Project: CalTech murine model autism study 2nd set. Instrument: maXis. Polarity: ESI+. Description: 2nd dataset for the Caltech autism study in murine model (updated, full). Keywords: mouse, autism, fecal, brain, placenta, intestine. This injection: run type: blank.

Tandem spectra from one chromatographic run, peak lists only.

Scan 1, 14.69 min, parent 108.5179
87.004 100
96.011 81
98.012 42
105.016 26
77.999 19
86.008 11
106.015 10
95.012 10
99.012 8
86.024 7
104.015 5
97.009 5
97.025 4
74.939 4
99.945 4

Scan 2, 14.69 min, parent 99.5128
97.010 100
88.004 32
96.009 29
98.008 17
87.005 15
74.938 6
79.997 6
89.003 5
90.947 4
88.025 2

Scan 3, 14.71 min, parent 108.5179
87.005 100
96.010 83
98.013 28
95.011 18
106.017 13
86.006 12
105.012 8
104.018 8
107.015 6
82.897 6
77.999 5
88.005 5
82.016 4
79.012 4
94.991 4
99.949 4
86.023 3
99.014 3
95.031 3
78.998 3

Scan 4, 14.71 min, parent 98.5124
87.005 100
97.010 99
96.010 57
88.005 17
87.077 13
78.998 10

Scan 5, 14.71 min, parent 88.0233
77.997 100

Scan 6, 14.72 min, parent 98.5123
96.010 100
87.004 83
97.011 19
88.026 17
86.008 13
90.946 13
95.013 8
88.999 6
92.948 6
96.989 5
86.959 5
78.001 4
95.032 4
88.953 4
96.899 3
82.995 3

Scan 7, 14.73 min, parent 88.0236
86.006 100
78.999 35
79.023 25

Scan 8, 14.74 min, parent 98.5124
87.003 100
96.009 63
95.994 20
86.007 13
95.010 10
97.009 9
88.008 6
78.001 6
87.982 5
81.047 5
95.028 4
90.009 4

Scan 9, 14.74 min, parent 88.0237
86.008 100
79.011 43
83.998 42
88.025 42

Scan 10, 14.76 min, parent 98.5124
96.009 100
87.003 34
86.006 5
95.013 5
77.996 5
87.024 3
90.008 2
82.996 2

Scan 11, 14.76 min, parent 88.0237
86.007 100
86.487 46
84.502 45

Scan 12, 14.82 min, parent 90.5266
87.005 100
88.024 12

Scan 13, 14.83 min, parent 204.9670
204.967 100
186.958 42
163.934 35
193.985 24
115.960 19
134.941 16
181.982 16
129.949 14
162.973 14
160.188 13
153.959 13
161.869 13
145.929 12
146.959 12
160.972 12
105.034 11
114.973 11
180.971 11
101.952 11
181.951 10
142.967 9
136.985 9
114.923 8
158.986 6

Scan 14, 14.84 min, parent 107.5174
96.009 100
97.953 96
86.004 81
95.016 70
77.989 60
105.019 60
93.023 51
97.008 49
99.010 44
104.016 44
100.009 42
88.954 40
77.002 33
102.947 28

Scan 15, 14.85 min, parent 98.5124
87.005 100
96.010 84
90.949 10
86.005 6
78.000 5
97.012 4
88.004 3
88.954 3

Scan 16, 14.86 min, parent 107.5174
95.013 100
96.011 99
86.007 88
87.006 36
85.006 21
104.018 19
76.999 16
98.948 16
94.997 14
98.986 9

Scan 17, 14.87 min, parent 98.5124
96.009 100
87.004 68
78.000 7
90.948 6
97.010 4
86.007 4
95.011 3

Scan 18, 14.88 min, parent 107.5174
95.013 100
86.006 58
87.006 51
87.991 22
95.032 21
104.018 18

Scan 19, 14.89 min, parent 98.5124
96.010 100
87.005 93
95.012 8
90.948 6
86.005 4
78.001 4
88.008 3
82.997 2

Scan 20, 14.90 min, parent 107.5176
86.006 100
87.005 40
95.009 32
98.014 19
96.008 10
77.001 8

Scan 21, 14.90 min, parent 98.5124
87.004 100
96.009 95
86.007 8
95.011 7
90.949 4
77.998 4
88.003 3

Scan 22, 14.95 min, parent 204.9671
204.966 100
181.954 87
186.956 72
163.942 63
194.981 61
176.975 51
113.965 40
114.971 35
128.950 27
119.953 24
131.975 22
158.957 20
181.987 18
135.950 18
159.973 17
173.962 17
183.982 17
180.892 15
91.957 15
141.958 14
177.928 13
187.964 12
195.937 12
125.988 12
135.971 12
105.930 12
115.980 12
158.977 12
164.968 12
132.981 11
136.928 11
142.966 11
153.958 11
185.859 11
145.926 10
198.979 10

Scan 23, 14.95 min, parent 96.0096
96.010 100
87.005 65
86.007 37
84.037 9
93.009 9
94.009 9
88.941 6

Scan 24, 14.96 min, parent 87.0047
87.005 100
84.961 8
78.001 4
81.937 3

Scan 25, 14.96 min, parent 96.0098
87.005 100
96.010 56
86.007 9
90.951 6
89.000 3
88.950 2
94.014 2
74.938 2

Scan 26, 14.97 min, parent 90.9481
87.005 100
77.999 17
90.947 16
86.989 13

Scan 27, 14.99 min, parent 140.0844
113.963 100
97.969 96
131.974 88
129.978 31
115.978 27
99.949 24
136.954 24
90.948 21
118.944 21
126.972 16
116.971 15
95.974 13
98.013 11
100.942 11
118.971 9
137.952 8
103.956 8
98.970 7
74.938 7
98.937 7
111.968 7
128.947 7
74.960 6
112.953 6
114.962 6
117.943 6
136.977 5
108.959 5
117.958 4
127.965 4

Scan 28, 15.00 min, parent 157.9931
135.944 100
114.972 95
153.957 74
131.974 71
90.947 68
146.961 65
113.964 59
128.951 58
97.968 53
145.942 33
108.958 28
117.936 27
115.978 22
148.975 20
125.960 19
115.937 13
107.955 13
130.956 13
74.957 12
114.014 12
141.958 12
89.940 11
106.978 10
116.928 10
105.935 10
78.998 9
106.963 9
111.969 9
140.962 8
74.939 8
87.944 8
151.952 8
129.955 7
84.961 7
100.943 7
136.958 7

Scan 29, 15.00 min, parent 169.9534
131.974 100
156.976 85
113.964 64
130.968 63
148.979 57
126.973 49
158.966 47
97.971 34
167.967 34
120.974 31
90.947 30
157.965 28
139.967 24
75.063 23
163.998 23
157.979 22
127.982 20
133.925 20
150.019 20
159.967 20
129.978 19
115.962 18
128.953 18
149.940 18
149.982 17
152.991 17
85.966 16
112.974 15
151.966 15
120.956 12
122.023 12
130.011 12
89.939 12
141.956 9

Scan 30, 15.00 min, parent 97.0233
87.005 100
90.948 14
86.008 13
95.012 11
82.997 7
78.000 4
81.940 2
88.953 2

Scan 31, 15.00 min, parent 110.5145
87.005 100
96.010 61
99.948 21
90.949 14
97.010 8
105.014 7
88.006 5
86.006 5
78.000 4
95.014 4
108.959 4
99.014 3
106.017 3
100.943 2
98.012 2
